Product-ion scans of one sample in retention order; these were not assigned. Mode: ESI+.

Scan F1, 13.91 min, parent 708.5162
strong (>30%): 439.202 495.266 551.330 607.396 608.401 663.453 664.465 708.516
medium (5-30%): 327.080 496.270

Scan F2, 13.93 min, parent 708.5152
strong (>30%): 439.207 495.265 551.330 607.391 663.456 664.456 708.517
medium (5-30%): 496.273 552.336 608.391

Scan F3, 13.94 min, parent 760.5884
strong (>30%): 184.073 760.587
medium (5-30%): 101.071 185.075
weak (<5%): 86.098 125.000 146.982 756.548 757.554

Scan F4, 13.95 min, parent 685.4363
strong (>30%): 685.438
medium (5-30%): 681.540 682.557 683.555
weak (<5%): 347.261 377.214 552.354 674.580 681.468 683.649

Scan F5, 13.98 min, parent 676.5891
strong (>30%): 537.489 538.492 673.540 674.555 676.587
medium (5-30%): 268.275 307.258 346.252 511.937 631.534

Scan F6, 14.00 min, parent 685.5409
strong (>30%): 685.540
medium (5-30%): 682.552 683.548
weak (<5%): 162.999 353.742 447.381 595.476 681.549 682.146 682.632

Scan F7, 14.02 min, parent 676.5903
strong (>30%): 537.489 538.493 673.545 674.549 676.594
medium (5-30%): 175.151 263.240 307.263 631.527 674.487

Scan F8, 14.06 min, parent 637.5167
strong (>30%): 637.520
medium (5-30%): 330.256 617.538 634.504 634.564 635.434 635.514
weak (<5%): 249.846 331.181 633.935

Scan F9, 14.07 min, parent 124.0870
strong (>30%): 124.087
medium (5-30%): 123.092
weak (<5%): 123.059 123.966 124.062

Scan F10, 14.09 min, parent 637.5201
strong (>30%): 637.517
medium (5-30%): 326.877 330.257 438.299 599.976 634.435 634.481 634.551 635.427 635.516

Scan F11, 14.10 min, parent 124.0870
strong (>30%): 124.087
weak (<5%): 82.066

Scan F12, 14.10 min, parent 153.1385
strong (>30%): 153.138
medium (5-30%): 110.062

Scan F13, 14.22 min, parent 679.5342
strong (>30%): 613.489 676.591 679.530
medium (5-30%): 307.262 346.257 537.487 538.495 677.413 677.510 677.595

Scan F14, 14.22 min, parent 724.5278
strong (>30%): 361.273 724.532
medium (5-30%): 279.272 364.263 420.296 563.506 617.557 654.528 655.526 666.484

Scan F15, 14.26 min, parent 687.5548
strong (>30%): 685.540 687.554
medium (5-30%): 223.130 228.143 293.172 617.508 618.517 684.554 685.406 685.794

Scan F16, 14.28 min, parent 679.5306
strong (>30%): 679.532
medium (5-30%): 537.485 613.489 614.477 615.533 676.449 676.586 677.409 677.460 677.568

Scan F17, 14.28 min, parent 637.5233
strong (>30%): 634.487 637.518
medium (5-30%): 111.114 273.181 330.255 392.370 501.466 633.482 635.435 635.512

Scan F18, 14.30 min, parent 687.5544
strong (>30%): 687.553
medium (5-30%): 618.517 667.788 684.563 685.536
weak (<5%): 330.252 331.216 451.996 487.413 685.177

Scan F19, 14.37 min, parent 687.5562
strong (>30%): 687.553
medium (5-30%): 684.552 685.537 685.559
weak (<5%): 241.171 617.511 643.428 685.413 685.489 685.815

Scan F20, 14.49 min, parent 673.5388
strong (>30%): 671.518 673.540
medium (5-30%): 261.225 438.284 537.483 670.473
weak (<5%): 223.131 233.170 291.234 670.630

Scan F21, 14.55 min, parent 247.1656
strong (>30%): 124.085 247.163
medium (5-30%): 148.086 162.037 165.117 185.796 199.983 204.147 206.137

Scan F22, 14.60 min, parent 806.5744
strong (>30%): 184.073
medium (5-30%): 146.981 804.548 806.571
weak (<5%): 86.097 185.078 599.504 622.483 625.518 745.480

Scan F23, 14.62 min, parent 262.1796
strong (>30%): 262.183
medium (5-30%): 103.056 189.096 195.091 200.885 205.114 206.118
weak (<5%): 138.100 175.079 210.100

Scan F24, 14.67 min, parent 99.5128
strong (>30%): 88.005 97.011 98.005
medium (5-30%): 84.000 87.014 88.998 91.005 95.946

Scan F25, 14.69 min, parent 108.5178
strong (>30%): 87.005 88.005 96.010 98.012
medium (5-30%): 77.998 89.013 92.006 97.011 99.001 100.016

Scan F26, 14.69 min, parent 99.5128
strong (>30%): 88.005 97.010 98.008
medium (5-30%): 79.000 89.001 92.949 96.008
weak (<5%): 78.972 91.006 93.948

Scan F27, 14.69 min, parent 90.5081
strong (>30%): 79.001 87.005 88.006
medium (5-30%): 78.000 79.997 89.004
weak (<5%): 83.996 87.935

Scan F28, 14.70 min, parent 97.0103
strong (>30%): 87.004 97.009
medium (5-30%): 88.991

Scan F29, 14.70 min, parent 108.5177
strong (>30%): 87.005 96.011 98.013
medium (5-30%): 78.000 86.008 97.010 99.012 105.015
weak (<5%): 89.005 106.022

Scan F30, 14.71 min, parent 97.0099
strong (>30%): 87.005 88.890
medium (5-30%): 78.000 86.983 95.010

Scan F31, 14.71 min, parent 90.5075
strong (>30%): 87.005 88.005
medium (5-30%): 78.000 79.000 88.025
weak (<5%): 82.996 84.001 89.002

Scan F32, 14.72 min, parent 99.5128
strong (>30%): 87.004 88.005 96.010 97.010 98.006
medium (5-30%): 78.000 78.998 82.999 88.024 90.947

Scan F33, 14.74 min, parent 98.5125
strong (>30%): 87.005 96.009 97.010
medium (5-30%): 77.999 88.005 89.002 90.947
weak (<5%): 82.998 90.010 92.953

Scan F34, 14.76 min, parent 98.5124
strong (>30%): 87.004 96.010
medium (5-30%): 78.000 88.006 90.946 95.013 97.010
weak (<5%): 83.000 86.007 89.002

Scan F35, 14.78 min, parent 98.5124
strong (>30%): 87.005 96.010
medium (5-30%): 78.000 86.007 88.005 97.009
weak (<5%): 86.940 90.948 95.031 96.080

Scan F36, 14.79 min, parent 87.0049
strong (>30%): 75.010 85.005 87.005
medium (5-30%): 82.981

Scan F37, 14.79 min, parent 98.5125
strong (>30%): 87.005 96.010
medium (5-30%): 78.000 86.005 88.007 95.012 97.010
weak (<5%): 74.939 88.027 88.955

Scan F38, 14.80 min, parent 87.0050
strong (>30%): 75.010 84.017 87.005
medium (5-30%): 77.003

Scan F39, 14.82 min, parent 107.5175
strong (>30%): 86.007 87.003 93.020 95.011 104.018
medium (5-30%): 78.000 84.017 88.861 88.951 98.014

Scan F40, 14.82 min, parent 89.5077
strong (>30%): 87.005
medium (5-30%): 77.999 86.007

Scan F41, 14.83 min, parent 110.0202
strong (>30%): 87.005 96.009
medium (5-30%): 78.000 98.015 99.014 105.014
weak (<5%): 86.007 90.948 97.010 99.948

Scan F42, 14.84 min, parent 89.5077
strong (>30%): 87.005
medium (5-30%): 78.000 86.007

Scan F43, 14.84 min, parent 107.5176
strong (>30%): 86.006 93.021 95.012
medium (5-30%): 75.012 77.002 79.019 81.999 87.008 94.019 98.012

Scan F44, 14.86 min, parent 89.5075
strong (>30%): 87.005
medium (5-30%): 78.000 86.008

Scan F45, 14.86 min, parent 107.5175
strong (>30%): 77.000 86.007 93.020 95.012
medium (5-30%): 75.010 78.001 82.001 84.016 87.006 102.023

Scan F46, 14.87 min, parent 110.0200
strong (>30%): 87.005 96.010 99.013
medium (5-30%): 78.000 86.007 98.015 99.948
weak (<5%): 90.949 97.012 110.020

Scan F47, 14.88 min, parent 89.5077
strong (>30%): 87.005
medium (5-30%): 78.000 86.007

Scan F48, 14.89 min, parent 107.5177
strong (>30%): 86.007 95.012
medium (5-30%): 77.002 87.005 88.954 93.019
weak (<5%): 104.002

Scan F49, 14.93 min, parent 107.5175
strong (>30%): 86.006 87.005 93.019 95.012
medium (5-30%): 84.016 96.011 97.944 98.015 98.971 99.011

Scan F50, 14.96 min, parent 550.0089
strong (>30%): 526.995 538.501
medium (5-30%): 115.961 133.970 525.996 526.511 527.494 527.992 537.518 538.999

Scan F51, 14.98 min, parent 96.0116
strong (>30%): 87.005 96.010
medium (5-30%): 78.001 86.008 90.948
weak (<5%): 82.997 88.953

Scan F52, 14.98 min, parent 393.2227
strong (>30%): 128.964 311.166 329.175 330.181 334.153 335.163 337.174 347.184
medium (5-30%): 165.001 336.177

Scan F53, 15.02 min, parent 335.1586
strong (>30%): 240.900 263.895 281.910 309.902 310.901 333.142 335.163
medium (5-30%): 214.880 252.905 286.873

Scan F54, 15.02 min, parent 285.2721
strong (>30%): 257.244
medium (5-30%): 103.074 153.128 219.202 236.874 241.886 246.857 254.881 275.251 282.881

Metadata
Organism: Mus musculus
Mass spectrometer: maXis
Run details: health: obese only; treatment: high-fat diet; material: feces; method: reverse phase C18, ESI positive, maXis Impact HD; time: 6 months; strain: C57Bl/6; extract: ethanol-water (9:1); antibiotics: none; genotype: wild type
Data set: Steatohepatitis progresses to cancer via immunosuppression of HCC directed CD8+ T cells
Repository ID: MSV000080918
